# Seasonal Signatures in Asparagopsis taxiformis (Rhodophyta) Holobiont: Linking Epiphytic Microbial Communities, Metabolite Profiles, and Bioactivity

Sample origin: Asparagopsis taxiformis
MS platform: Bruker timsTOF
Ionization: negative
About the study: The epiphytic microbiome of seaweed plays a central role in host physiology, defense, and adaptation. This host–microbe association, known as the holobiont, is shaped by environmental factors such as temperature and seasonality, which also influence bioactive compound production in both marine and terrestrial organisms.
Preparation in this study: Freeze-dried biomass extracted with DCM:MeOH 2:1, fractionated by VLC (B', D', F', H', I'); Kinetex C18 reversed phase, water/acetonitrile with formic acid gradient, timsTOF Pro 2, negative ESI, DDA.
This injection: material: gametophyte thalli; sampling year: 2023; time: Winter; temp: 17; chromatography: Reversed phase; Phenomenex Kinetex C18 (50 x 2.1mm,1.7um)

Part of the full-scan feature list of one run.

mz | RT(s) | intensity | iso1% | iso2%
507.4057 | 609 | 1.0e4 | - | -
716.5150 | 609 | 7.8e3 | 44 | -
405.2865 | 610 | 8.4e3 | 36 | -
328.2864 | 610 | 5.1e3 | - | -
720.2958 | 612 | 9.7e3 | 33 | -
575.4721 | 612 | 8.1e3 | - | -
218.8312 | 612 | 5.9e3 | - | -
214.8352 | 612 | 5.9e3 | - | -
441.2631 | 612 | 4.0e3 | 32 | -
734.3109 | 612 | 4.0e3 | - | -
335.2962 | 614 | 9.9e3 | - | -
393.3743 | 614 | 4.3e3 | 28 | -
421.8328 | 614 | 4.0e3 | - | -
375.2940 | 616 | 1.0e5 | 28 | 7
311.2962 | 616 | 4.6e4 | - | -
515.4145 | 616 | 1.0e4 | - | -
989.3688 | 616 | 4.6e3 | 52 | -
670.5090 | 618 | 1.2e4 | 44 | -
395.3899 | 618 | 5.1e3 | 36 | -
803.4950 | 618 | 4.3e3 | - | -
407.3534 | 620 | 5.1e3 | - | -
389.3096 | 622 | 2.1e5 | 29 | 6
686.3091 | 622 | 1.2e5 | 31 | 6
832.3246 | 622 | 4.5e3 | 43 | -
496.2836 | 622 | 4.0e3 | - | -
700.3249 | 624 | 7.5e4 | 33 | -
821.5451 | 624 | 1.8e4 | 50 | -
655.4223 | 626 | 5.1e4 | 43 | 11
297.2806 | 626 | 4.0e4 | 22 | -
323.2959 | 626 | 3.2e4 | 23 | -
621.4377 | 626 | 1.0e4 | 38 | -
607.4221 | 626 | 7.5e3 | - | -
915.5990 | 626 | 7.0e3 | 61 | 28
657.4776 | 626 | 6.8e3 | 42 | -
847.5609 | 626 | 4.0e3 | - | -
829.5106 | 627 | 3.9e4 | 52 | 16
815.4950 | 627 | 2.1e4 | 55 | 17
216.8332 | 627 | 1.1e4 | - | -
831.6756 | 627 | 9.2e3 | - | -
172.9107 | 627 | 9.0e3 | - | -
554.2716 | 627 | 8.8e3 | - | -
540.2557 | 627 | 8.2e3 | - | -
805.4669 | 627 | 7.4e3 | 40 | -
555.2681 | 627 | 4.0e3 | - | -
780.4991 | 627 | 4.0e3 | 44 | -
519.3911 | 629 | 3.8e5 | 38 | 13
182.9889 | 629 | 4.5e3 | - | -
645.4780 | 631 | 1.4e4 | - | -
699.4229 | 631 | 1.0e4 | 47 | -
663.4883 | 631 | 7.6e3 | - | -
329.2888 | 633 | 9.6e4 | 26 | 7
579.3581 | 633 | 2.9e4 | 43 | 18
668.3187 | 633 | 1.6e4 | 35 | -
682.3338 | 633 | 1.1e4 | 31 | -
671.4936 | 633 | 8.6e3 | 40 | -
591.4635 | 633 | 4.6e3 | 40 | -
779.4959 | 635 | 8.2e3 | - | -
851.5521 | 635 | 4.0e3 | 51 | -
805.5059 | 637 | 9.0e3 | 40 | 15
687.5790 | 638 | 2.0e5 | 54 | 22
449.2948 | 638 | 5.9e4 | 37 | -
715.6101 | 638 | 1.2e4 | - | -
547.4224 | 638 | 8.9e3 | - | -
365.2851 | 638 | 6.0e3 | - | -
328.2857 | 638 | 4.8e3 | - | -
664.4909 | 638 | 4.3e3 | - | -
112.9857 | 640 | 2.5e4 | - | -
326.2706 | 640 | 2.5e4 | 24 | -
855.5265 | 640 | 1.8e4 | 59 | 17
659.4930 | 640 | 9.0e3 | 46 | -
736.2894 | 640 | 8.1e3 | 31 | -
282.2807 | 640 | 6.2e3 | - | -
734.3098 | 640 | 5.7e3 | 34 | -
344.2810 | 640 | 5.6e3 | - | -
721.5009 | 642 | 7.5e3 | 45 | -
759.5607 | 642 | 6.2e3 | - | -
769.5473 | 642 | 5.8e3 | 53 | -
747.5188 | 644 | 8.6e3 | 46 | -
732.2947 | 644 | 6.1e3 | - | -
935.4089 | 644 | 4.2e3 | - | -
126.9051 | 646 | 5.8e5 | - | -
703.5967 | 646 | 4.1e4 | - | -
587.3400 | 646 | 2.2e4 | - | -
773.5345 | 646 | 2.0e4 | 47 | 16
864.5221 | 646 | 1.9e4 | 53 | 17
850.5065 | 646 | 1.7e4 | 43 | 13
162.9826 | 646 | 1.5e4 | - | -
804.5010 | 646 | 1.4e4 | - | -
172.9106 | 646 | 1.1e4 | - | -
729.6259 | 646 | 8.8e3 | - | -
536.4088 | 646 | 8.3e3 | - | -
534.3034 | 646 | 6.3e3 | - | -
713.4387 | 648 | 7.1e4 | 41 | 12
594.3768 | 648 | 1.4e4 | 44 | -
534.1782 | 648 | 6.7e3 | - | -
802.5239 | 648 | 5.8e3 | - | -
905.4633 | 648 | 5.7e3 | 37 | 97
479.3055 | 648 | 4.1e3 | 37 | -
336.3276 | 650 | 6.5e4 | 22 | -
396.3490 | 650 | 2.0e4 | - | -
409.0120 | 650 | 1.8e4 | - | -
840.4779 | 650 | 1.6e4 | 50 | 39
718.6070 | 650 | 4.3e3 | 78 | -
718.3154 | 652 | 2.1e6 | 31 | 5
704.2998 | 652 | 8.8e5 | 31 | 5
312.2914 | 652 | 4.3e5 | 22 | 2
694.2711 | 652 | 2.0e5 | 29 | 36
635.4535 | 652 | 1.1e5 | 40 | 10
423.0278 | 652 | 8.8e4 | 10 | -
621.4377 | 652 | 8.2e4 | 41 | 12
677.5501 | 652 | 7.3e4 | 51 | 52
1175.7757 | 652 | 4.0e4 | 69 | 30
239.0781 | 652 | 3.5e4 | 18 | 14
598.2759 | 652 | 2.4e4 | 34 | -
1173.7610 | 652 | 2.4e4 | 78 | -
611.4091 | 652 | 2.3e4 | 38 | 38
658.2927 | 652 | 1.4e4 | 30 | -
578.2697 | 652 | 9.8e3 | 28 | -
611.3301 | 652 | 8.1e3 | 47 | 27
638.2881 | 652 | 7.9e3 | 35 | -
681.4127 | 652 | 6.5e3 | - | -
821.6463 | 652 | 5.1e3 | 65 | 65
773.5754 | 652 | 5.0e3 | - | -
575.4326 | 652 | 4.9e3 | - | -
718.5933 | 652 | 4.4e3 | - | -
977.4615 | 652 | 4.3e3 | 49 | 55
509.3624 | 654 | 1.1e5 | 36 | 44
533.3527 | 654 | 6.6e4 | 42 | 17
654.3031 | 654 | 5.8e4 | 28 | 7
641.5738 | 654 | 4.3e4 | 53 | 20
593.3744 | 654 | 3.1e4 | - | -
653.4595 | 654 | 1.4e4 | 53 | 50
443.2430 | 654 | 1.3e4 | 29 | -
588.3423 | 654 | 9.2e3 | - | -
705.5866 | 654 | 6.9e3 | 41 | -
791.5442 | 654 | 6.7e3 | 48 | 43
597.3689 | 654 | 6.4e3 | 43 | -
719.5506 | 654 | 5.7e3 | 48 | -
194.9062 | 654 | 5.1e3 | - | -
569.3295 | 654 | 4.3e3 | 36 | 40
221.0673 | 654 | 4.2e3 | - | -
473.3856 | 655 | 3.4e5 | 36 | 12
533.4068 | 655 | 2.4e5 | 40 | 13
881.5425 | 655 | 8.5e4 | 59 | 19
867.5268 | 655 | 5.2e4 | 54 | 16
618.4851 | 655 | 5.2e4 | - | -
484.3062 | 655 | 3.4e4 | 27 | -
785.6700 | 655 | 3.0e4 | 63 | 30
815.5893 | 655 | 2.7e4 | 56 | 16
551.3633 | 655 | 2.2e4 | 46 | 22
831.5262 | 655 | 1.9e4 | 50 | 43
857.4978 | 655 | 1.7e4 | 48 | 44
704.5968 | 655 | 1.5e4 | - | -
817.5103 | 655 | 1.2e4 | 51 | -
857.5635 | 655 | 1.2e4 | - | -
589.3382 | 655 | 1.1e4 | 39 | -
462.3600 | 655 | 1.0e4 | - | -
677.4497 | 655 | 9.5e3 | 63 | 31
843.5476 | 655 | 7.8e3 | - | -
417.3410 | 655 | 7.6e3 | - | -
172.8432 | 655 | 7.5e3 | - | -
561.4389 | 655 | 4.5e3 | 40 | -
701.5945 | 657 | 2.0e5 | 51 | -
801.5734 | 657 | 1.8e4 | 50 | 16
737.4701 | 657 | 4.9e3 | 68 | -
365.1647 | 659 | 1.6e4 | 30 | -
730.6284 | 659 | 5.5e3 | 39 | -
501.4171 | 659 | 4.0e3 | - | -
174.8412 | 659 | 4.0e3 | - | -
915.5992 | 661 | 1.3e5 | 60 | 20
617.4829 | 661 | 9.9e4 | - | -
380.7146 | 661 | 4.0e4 | - | -
961.6040 | 661 | 2.3e4 | 59 | -
913.5832 | 661 | 2.3e4 | 58 | -
951.5758 | 661 | 1.7e4 | 61 | 42
662.3282 | 661 | 1.7e4 | 34 | -
493.3907 | 661 | 1.5e4 | 33 | -
648.3125 | 661 | 1.4e4 | 32 | -
668.3190 | 661 | 9.9e3 | 37 | -
682.3342 | 661 | 7.8e3 | 32 | -
161.1005 | 661 | 7.7e3 | - | -
279.8130 | 661 | 5.4e3 | - | -
723.4546 | 661 | 5.1e3 | - | -
479.3742 | 661 | 4.6e3 | - | -
187.8771 | 661 | 4.6e3 | - | -
311.2961 | 663 | 1.0e5 | - | -
619.4839 | 663 | 2.3e4 | 32 | -
114.9342 | 664 | 3.3e4 | - | -
761.5770 | 664 | 1.1e4 | 59 | 26
307.1960 | 664 | 5.2e3 | - | -
116.9286 | 666 | 6.8e5 | - | -
117.9287 | 666 | 7.8e4 | - | -
337.3119 | 666 | 5.4e4 | 23 | -
118.9270 | 666 | 1.9e4 | - | -
288.7790 | 666 | 5.2e3 | - | -
100.9265 | 666 | 4.8e3 | - | -
436.8560 | 666 | 4.6e3 | 55 | -
100.9337 | 667 | 2.2e4 | - | -
781.5107 | 667 | 7.8e3 | 45 | -
716.6121 | 667 | 7.5e3 | - | -
